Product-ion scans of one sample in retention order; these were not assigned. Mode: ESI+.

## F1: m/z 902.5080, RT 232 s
{127.0701, 6}, {127.0993, 5}, {215.1354, 5}, {229.1457, 9}, {237.1134, 5}, {243.1265, 5}, {245.1269, 5}, {350.1442, 5}, {385.2149, 8}, {468.2968, 5}, {540.2426, 5}, {797.2620, 5}, {881.9547, 5}, {902.5073, 100}

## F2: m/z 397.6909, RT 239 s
{110.0544, 100}, {120.0648, 27}, {151.9291, 14}, {166.0490, 16}, {201.1138, 18}, {209.0922, 24}, {225.0872, 16}, {231.1149, 20}, {232.1135, 19}, {264.1363, 16}, {266.1518, 15}, {267.1005, 22}, {362.1528, 16}, {392.1795, 15}

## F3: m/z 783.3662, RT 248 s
{101.0552, 18}, {183.1366, 45}, {205.0860, 16}, {211.1324, 34}, {318.1736, 22}, {369.1360, 100}, {370.1446, 31}, {415.2310, 75}, {416.2319, 30}, {438.1877, 17}, {466.1913, 59}, {467.1899, 19}, {551.2789, 23}, {579.2740, 30}

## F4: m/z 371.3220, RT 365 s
{105.0199, 12}, {110.0878, 10}, {111.0998, 11}, {125.0456, 13}, {125.1168, 11}, {163.0577, 12}, {164.9229, 13}, {211.2113, 10}, {218.8842, 10}, {244.9404, 14}, {268.2556, 100}, {269.2597, 19}, {270.2635, 16}, {270.9245, 13}

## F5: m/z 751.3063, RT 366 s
{129.0840, 11}, {136.0608, 10}, {161.0634, 9}, {184.0641, 9}, {191.0667, 10}, {216.1311, 9}, {227.1731, 9}, {329.1685, 9}, {335.1684, 9}, {437.1890, 100}, {438.1904, 61}, {439.1998, 14}, {453.1643, 10}, {487.8954, 9}

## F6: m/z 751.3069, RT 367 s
{87.8658, 8}, {126.0370, 7}, {135.0608, 8}, {136.0597, 8}, {163.1365, 8}, {184.2368, 7}, {243.1238, 8}, {250.1388, 8}, {259.1064, 8}, {375.0530, 7}, {437.1877, 100}, {438.1919, 44}, {440.1934, 11}, {474.1013, 7}

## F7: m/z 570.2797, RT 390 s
{87.0180, 19}, {109.0536, 19}, {131.0499, 20}, {131.0681, 34}, {149.0782, 20}, {184.0620, 100}, {185.0637, 19}, {254.1258, 18}, {311.2556, 24}, {313.3353, 23}, {337.0998, 19}, {384.2602, 21}, {385.2636, 27}, {463.2117, 27}

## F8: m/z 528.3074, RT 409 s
{154.9977, 21}, {173.0125, 13}, {175.0129, 14}, {177.0969, 10}, {184.0642, 17}, {262.9637, 10}, {266.2482, 14}, {339.2815, 30}, {340.2863, 100}, {341.2914, 37}, {353.2846, 21}, {387.2809, 16}, {388.2982, 11}, {473.2746, 11}

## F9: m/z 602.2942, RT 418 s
{86.0728, 10}, {104.0899, 31}, {146.9747, 10}, {284.8456, 13}, {322.2695, 10}, {337.7175, 10}, {339.2832, 20}, {443.2354, 10}, {483.2657, 11}, {485.2635, 100}, {486.2625, 22}, {502.3225, 12}, {544.3334, 47}, {545.3298, 16}

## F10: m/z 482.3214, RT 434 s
{95.0661, 27}, {101.0423, 17}, {109.0867, 16}, {113.9831, 17}, {123.0990, 13}, {162.8876, 12}, {276.9391, 14}, {285.2730, 33}, {310.3009, 19}, {313.2612, 15}, {337.0982, 19}, {341.3002, 100}, {342.3012, 15}, {342.3555, 14}

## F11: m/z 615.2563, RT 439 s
{115.0597, 11}, {134.9885, 10}, {138.0397, 9}, {177.9499, 10}, {201.7929, 10}, {264.2634, 16}, {329.7638, 9}, {335.1064, 16}, {337.0991, 100}, {338.1025, 27}, {341.3435, 9}, {344.9524, 9}, {437.9563, 11}, {546.3571, 9}

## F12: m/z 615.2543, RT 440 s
{138.0368, 11}, {145.0877, 8}, {238.7419, 7}, {264.2599, 10}, {299.2076, 7}, {301.1432, 15}, {335.1791, 8}, {336.1662, 8}, {337.0983, 100}, {338.1024, 20}, {339.0980, 8}, {339.1360, 7}, {339.1726, 7}, {341.2931, 8}

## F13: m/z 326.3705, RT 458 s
{90.9773, 8}, {118.9044, 11}, {135.1578, 11}, {149.0222, 10}, {184.1956, 19}, {185.1147, 8}, {186.2107, 41}, {187.2087, 7}, {198.2054, 10}, {223.1013, 7}, {255.2994, 8}, {264.1545, 8}, {268.2576, 8}, {326.3706, 100}

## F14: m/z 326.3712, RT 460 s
{117.0623, 10}, {173.1113, 13}, {184.1975, 14}, {186.2103, 70}, {187.2141, 8}, {188.2165, 8}, {211.8473, 12}, {236.0860, 11}, {310.3089, 8}, {310.3369, 8}, {324.3958, 7}, {326.3712, 100}

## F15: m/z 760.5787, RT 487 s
{123.1013, 11}, {162.0363, 16}, {184.0156, 12}, {184.0623, 100}, {185.0584, 12}, {221.1267, 21}, {274.0915, 11}, {332.8867, 11}, {397.8457, 12}, {397.9330, 11}, {428.2758, 12}, {437.3120, 11}, {531.7614, 12}, {557.8408, 12}

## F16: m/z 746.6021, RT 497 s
{111.0957, 15}, {133.9978, 11}, {184.0623, 100}, {191.0200, 12}, {265.9251, 15}, {350.2005, 15}, {369.0292, 11}, {374.8991, 15}, {400.0891, 12}, {435.2358, 12}, {572.9617, 13}, {605.5540, 12}, {710.3711, 12}, {746.5964, 12}

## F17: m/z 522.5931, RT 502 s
{95.0618, 17}, {191.1656, 12}, {222.2115, 17}, {233.0749, 14}, {255.0487, 11}, {348.3567, 23}, {349.3586, 20}, {349.3961, 14}, {366.3791, 24}, {367.3722, 19}, {378.3348, 12}, {380.2451, 14}, {383.2943, 12}, {522.5905, 100}

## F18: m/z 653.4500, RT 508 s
{108.0737, 12}, {158.0724, 9}, {176.0456, 11}, {263.9965, 11}, {265.1801, 10}, {302.8293, 11}, {331.2059, 9}, {337.1024, 17}, {337.1330, 9}, {349.2063, 100}, {350.2086, 40}, {351.2206, 10}, {563.2440, 9}, {623.1899, 9}

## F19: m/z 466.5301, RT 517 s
{98.9685, 13}, {120.0693, 16}, {123.0262, 14}, {154.9951, 14}, {162.0413, 15}, {167.0215, 15}, {184.8768, 16}, {229.0256, 15}, {242.2711, 27}, {249.8935, 16}, {270.3195, 14}, {284.8486, 14}, {373.1880, 14}, {466.5312, 100}

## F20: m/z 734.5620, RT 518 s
{70.0042, 11}, {97.0474, 9}, {184.0616, 100}, {185.0660, 10}, {253.1283, 10}, {300.1918, 10}, {303.9960, 11}, {325.2130, 9}, {379.3036, 9}, {384.7043, 9}, {463.1833, 9}, {547.4054, 10}, {550.5447, 9}, {613.0233, 9}

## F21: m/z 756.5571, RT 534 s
{117.0796, 10}, {146.9654, 13}, {184.0602, 100}, {188.9975, 9}, {337.1292, 9}, {339.2881, 14}, {419.3175, 10}, {424.1961, 9}, {503.5053, 9}, {578.5090, 9}, {619.5426, 9}, {698.4525, 10}, {754.5468, 10}, {756.5473, 22}

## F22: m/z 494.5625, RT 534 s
{103.9894, 12}, {125.9700, 13}, {133.0742, 12}, {164.9086, 12}, {165.0976, 11}, {217.1875, 12}, {222.0575, 17}, {231.2000, 13}, {242.2782, 13}, {301.2040, 12}, {325.1413, 13}, {325.2524, 11}, {330.3959, 17}, {494.5613, 100}

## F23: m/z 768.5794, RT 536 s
{86.0801, 19}, {146.9700, 13}, {176.0562, 10}, {184.0632, 100}, {185.0680, 11}, {279.1504, 10}, {395.2704, 14}, {587.5284, 11}, {707.4882, 22}, {709.5127, 15}, {710.5071, 10}, {712.5364, 10}, {766.5720, 14}, {768.5779, 11}

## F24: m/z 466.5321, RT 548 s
{176.0509, 14}, {184.8742, 10}, {186.8881, 10}, {201.0961, 8}, {212.9949, 10}, {239.1938, 10}, {240.0770, 11}, {242.2710, 19}, {252.9545, 8}, {270.3066, 8}, {316.1532, 8}, {341.2982, 17}, {399.2267, 11}, {466.5306, 100}

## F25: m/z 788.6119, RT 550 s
{98.0844, 6}, {103.9834, 6}, {123.1035, 6}, {160.8515, 7}, {184.0619, 100}, {185.0633, 10}, {192.0104, 7}, {339.2882, 9}, {421.2554, 7}, {603.5406, 7}, {605.5482, 42}, {606.5496, 15}, {733.5659, 7}, {784.5780, 6}

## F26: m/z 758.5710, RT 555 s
{125.1192, 6}, {138.0382, 6}, {184.0612, 100}, {185.0641, 8}, {206.1115, 8}, {255.1220, 8}, {256.2569, 6}, {288.2951, 6}, {301.9860, 7}, {337.1004, 7}, {339.2819, 12}, {549.4965, 7}, {577.5203, 11}, {620.5927, 7}

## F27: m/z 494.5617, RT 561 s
{88.0523, 13}, {90.9566, 12}, {126.9964, 12}, {184.8774, 30}, {243.2947, 11}, {248.9331, 16}, {298.8126, 11}, {319.6696, 11}, {415.2894, 13}, {435.2154, 15}, {437.2748, 12}, {457.3113, 14}, {492.5544, 18}, {494.5596, 100}

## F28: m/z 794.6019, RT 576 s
{86.0784, 11}, {87.0237, 11}, {146.9698, 18}, {153.0910, 12}, {184.0618, 100}, {605.5414, 15}, {613.5437, 11}, {733.5135, 14}, {735.5437, 21}, {736.5269, 13}, {737.5382, 13}, {790.5790, 12}, {791.5619, 15}, {792.5768, 13}

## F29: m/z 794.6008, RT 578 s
{135.1003, 12}, {181.9719, 14}, {184.0617, 100}, {185.0615, 18}, {339.2721, 14}, {365.2739, 13}, {400.1493, 12}, {605.5433, 16}, {606.5467, 24}, {607.5734, 19}, {734.5060, 15}, {735.5245, 22}, {736.5358, 13}, {794.6057, 16}

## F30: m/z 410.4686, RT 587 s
{95.0697, 12}, {97.0575, 11}, {109.0891, 12}, {111.0541, 9}, {149.0809, 10}, {164.8937, 9}, {187.1250, 10}, {195.9677, 9}, {200.9640, 9}, {212.0940, 11}, {230.0171, 9}, {284.2827, 10}, {301.1347, 10}, {410.4667, 100}

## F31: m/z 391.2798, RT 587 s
{90.9625, 14}, {123.1038, 14}, {134.9904, 14}, {135.0635, 13}, {149.0088, 100}, {164.9116, 11}, {185.8803, 14}, {192.9597, 12}, {198.8587, 11}, {202.1155, 10}, {217.0797, 11}, {217.1529, 11}, {241.1137, 12}, {264.1134, 11}

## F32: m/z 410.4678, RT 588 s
{163.1392, 6}, {173.0541, 9}, {184.8744, 6}, {185.0826, 7}, {185.8732, 6}, {203.0944, 7}, {214.2329, 7}, {215.0747, 7}, {242.2761, 8}, {286.2567, 7}, {325.1382, 6}, {375.1613, 5}, {381.8638, 6}, {410.4683, 100}

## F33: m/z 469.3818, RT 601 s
{107.9477, 7}, {147.9975, 6}, {162.0465, 8}, {162.8963, 7}, {180.9862, 8}, {184.8770, 7}, {249.1966, 8}, {253.9199, 6}, {330.0638, 7}, {466.5210, 16}, {467.2228, 6}, {467.3559, 7}, {467.5367, 18}, {469.3829, 100}

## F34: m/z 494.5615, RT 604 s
{95.0716, 12}, {130.0506, 14}, {132.9667, 12}, {161.0284, 12}, {168.0254, 12}, {184.8787, 20}, {242.2782, 19}, {242.8360, 12}, {298.0265, 13}, {357.1548, 12}, {360.1328, 13}, {481.5067, 12}, {492.5497, 16}, {494.5641, 100}

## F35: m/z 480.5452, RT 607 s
{102.0737, 6}, {176.0274, 5}, {217.0677, 5}, {219.0758, 5}, {228.2219, 11}, {243.8407, 6}, {256.2594, 8}, {256.2952, 9}, {270.2383, 6}, {284.8861, 5}, {297.0799, 7}, {406.3088, 6}, {463.8948, 5}, {480.5424, 100}

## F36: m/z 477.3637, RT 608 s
{80.9281, 72}, {90.9633, 80}, {120.9774, 81}, {136.0690, 66}, {149.0104, 68}, {149.1148, 66}, {174.9844, 66}, {176.0543, 65}, {184.9744, 80}, {216.9066, 63}, {228.2221, 100}, {256.2562, 76}, {274.9186, 68}, {313.1914, 65}

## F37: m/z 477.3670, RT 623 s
{89.0892, 16}, {90.9569, 15}, {130.1053, 17}, {134.9874, 26}, {145.9661, 15}, {206.2033, 16}, {226.9373, 22}, {228.2210, 24}, {233.0164, 16}, {253.0392, 16}, {256.2563, 100}, {270.3032, 18}, {284.2811, 32}, {340.3612, 16}

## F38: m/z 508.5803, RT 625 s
{80.9280, 15}, {85.0815, 12}, {98.9015, 14}, {142.9258, 19}, {159.9907, 12}, {170.9545, 12}, {184.8785, 16}, {270.3137, 21}, {297.1384, 12}, {389.0965, 12}, {445.0878, 13}, {464.5221, 21}, {466.2358, 12}, {508.5771, 100}

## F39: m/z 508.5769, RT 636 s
{88.0609, 10}, {89.0404, 12}, {107.9479, 9}, {133.9682, 9}, {146.9765, 10}, {148.9184, 11}, {180.9990, 10}, {244.8469, 10}, {250.2559, 11}, {252.9488, 10}, {316.1964, 11}, {465.5237, 12}, {506.5676, 19}, {508.5744, 100}

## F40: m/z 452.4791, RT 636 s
{80.9270, 15}, {90.9644, 18}, {116.0935, 15}, {123.0288, 16}, {158.9489, 14}, {190.0381, 13}, {210.2048, 14}, {228.2202, 33}, {229.2339, 16}, {232.0811, 16}, {285.0072, 13}, {353.3259, 15}, {396.9907, 14}, {452.4782, 100}

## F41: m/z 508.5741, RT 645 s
{176.0617, 14}, {184.8809, 14}, {193.8747, 12}, {198.8978, 12}, {206.8887, 11}, {254.9317, 12}, {256.2516, 18}, {256.2964, 14}, {282.2749, 21}, {291.1817, 11}, {341.2597, 11}, {385.1731, 12}, {505.5379, 14}, {508.5772, 100}

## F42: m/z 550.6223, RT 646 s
{47.9090, 15}, {111.0266, 15}, {184.8742, 17}, {196.8504, 14}, {216.9112, 15}, {248.8797, 17}, {256.9031, 16}, {288.1363, 14}, {298.3418, 17}, {303.0196, 15}, {321.9126, 16}, {465.2396, 14}, {505.3003, 15}, {550.6270, 100}

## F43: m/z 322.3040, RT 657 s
{87.0329, 13}, {97.0338, 14}, {121.0804, 9}, {138.0815, 14}, {142.0556, 10}, {148.0752, 15}, {198.0800, 9}, {214.1117, 13}, {217.9680, 14}, {278.1287, 12}, {307.1382, 11}, {320.1621, 31}, {320.1998, 11}, {322.3052, 100}

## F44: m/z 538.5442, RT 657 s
{176.0527, 18}, {190.0067, 18}, {206.8859, 16}, {216.9140, 19}, {271.2669, 20}, {276.0802, 16}, {282.2726, 89}, {299.2979, 90}, {299.3420, 15}, {300.3081, 18}, {440.3611, 15}, {492.5443, 15}, {536.6065, 100}, {538.5376, 34}

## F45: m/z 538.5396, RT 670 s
{137.0809, 23}, {161.1166, 23}, {176.0932, 22}, {200.9384, 24}, {215.9093, 23}, {255.2745, 23}, {281.2847, 60}, {282.2731, 100}, {299.3017, 92}, {300.3011, 39}, {311.3329, 24}, {492.5372, 28}, {536.5668, 46}, {536.6089, 100}

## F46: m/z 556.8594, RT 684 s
{87.0255, 51}, {89.0403, 55}, {134.9871, 86}, {206.1002, 50}, {216.9171, 77}, {218.9105, 81}, {226.9436, 100}, {227.9425, 53}, {234.0232, 53}, {238.0732, 50}, {270.9807, 59}, {271.9797, 50}, {316.9460, 51}, {499.3797, 49}

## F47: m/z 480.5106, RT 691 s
{90.9566, 17}, {158.9520, 16}, {162.0372, 15}, {213.9798, 14}, {216.9146, 49}, {226.9380, 18}, {239.1418, 13}, {245.0746, 13}, {283.1672, 16}, {285.2955, 13}, {337.1024, 13}, {338.0974, 14}, {464.5242, 16}, {480.5126, 100}

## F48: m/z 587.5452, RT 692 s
{99.0359, 12}, {148.9229, 13}, {172.9677, 13}, {189.0109, 12}, {216.9169, 33}, {226.9400, 15}, {295.8850, 13}, {306.1979, 12}, {364.9812, 12}, {380.9939, 14}, {389.9944, 13}, {546.2067, 12}, {585.3911, 14}, {587.5482, 100}

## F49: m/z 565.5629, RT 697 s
{158.9509, 19}, {176.0493, 20}, {206.8786, 20}, {216.0202, 21}, {216.9123, 26}, {226.9458, 52}, {249.2751, 25}, {282.2704, 78}, {282.3047, 21}, {294.8976, 20}, {299.3077, 25}, {310.3040, 100}, {327.3308, 37}, {531.5141, 21}

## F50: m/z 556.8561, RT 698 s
{107.9476, 69}, {126.0704, 66}, {133.0718, 84}, {147.0028, 73}, {216.9087, 100}, {218.9075, 69}, {220.0209, 73}, {226.9389, 98}, {243.0895, 76}, {244.8346, 72}, {274.0156, 68}, {313.0149, 72}, {338.8431, 71}, {454.3610, 72}

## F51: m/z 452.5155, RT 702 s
{85.0816, 11}, {134.9922, 10}, {150.9975, 15}, {176.0478, 12}, {191.0233, 12}, {196.0708, 11}, {202.9814, 12}, {224.9828, 14}, {225.0752, 11}, {226.1442, 10}, {228.9151, 12}, {254.0567, 11}, {261.8568, 11}, {452.5140, 100}

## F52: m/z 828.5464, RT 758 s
{107.0427, 9}, {124.0695, 13}, {148.0732, 13}, {156.9846, 9}, {162.0902, 13}, {163.0815, 13}, {164.1054, 11}, {165.0999, 24}, {166.0852, 100}, {167.0881, 17}, {216.9114, 15}, {243.9274, 8}, {244.0423, 8}, {422.9036, 9}

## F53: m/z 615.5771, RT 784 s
{90.9572, 19}, {134.0073, 14}, {176.0530, 15}, {194.8061, 14}, {216.9137, 40}, {217.9300, 14}, {218.9092, 20}, {226.9413, 26}, {264.8377, 14}, {298.9816, 15}, {309.2709, 15}, {335.9814, 15}, {345.2230, 15}, {615.5781, 100}

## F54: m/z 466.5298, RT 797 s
{132.0052, 8}, {194.9109, 8}, {215.2405, 6}, {217.9263, 6}, {242.2762, 17}, {252.8120, 6}, {327.2199, 9}, {359.1215, 7}, {371.1323, 8}, {378.9473, 7}, {390.2058, 9}, {394.7111, 7}, {425.2141, 7}, {466.5289, 100}

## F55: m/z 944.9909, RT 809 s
{125.0168, 18}, {175.0763, 24}, {236.8935, 40}, {279.9315, 21}, {284.1347, 27}, {292.0947, 19}, {325.9019, 19}, {377.1197, 23}, {563.0837, 21}, {615.4775, 22}, {643.6774, 19}, {686.4531, 21}, {753.8376, 22}, {944.9939, 100}

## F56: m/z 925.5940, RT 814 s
{104.0340, 4}, {236.1014, 4}, {485.2117, 3}, {537.2347, 4}, {565.9548, 4}, {685.3591, 3}, {748.6606, 4}, {789.9789, 4}, {803.9673, 4}, {922.0063, 100}, {922.1702, 5}, {923.0117, 35}, {923.1118, 4}, {924.0104, 11}

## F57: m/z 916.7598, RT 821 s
{83.0015, 86}, {122.0403, 86}, {178.9591, 70}, {405.1909, 86}, {442.7371, 100}, {658.3555, 92}, {671.9003, 84}, {675.9773, 73}, {771.3210, 99}, {784.2272, 92}, {834.7447, 85}, {853.0331, 73}, {853.6545, 77}, {858.6335, 73}

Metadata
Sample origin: Homo sapiens
Instrument: maXis
Study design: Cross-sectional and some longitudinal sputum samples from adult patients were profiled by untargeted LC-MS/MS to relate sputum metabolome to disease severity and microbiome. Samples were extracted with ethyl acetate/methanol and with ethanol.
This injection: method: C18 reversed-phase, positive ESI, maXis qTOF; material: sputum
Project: Cross Sectional CF Sputum Samples
Tags: cystic fibrosis, sputum
MassIVE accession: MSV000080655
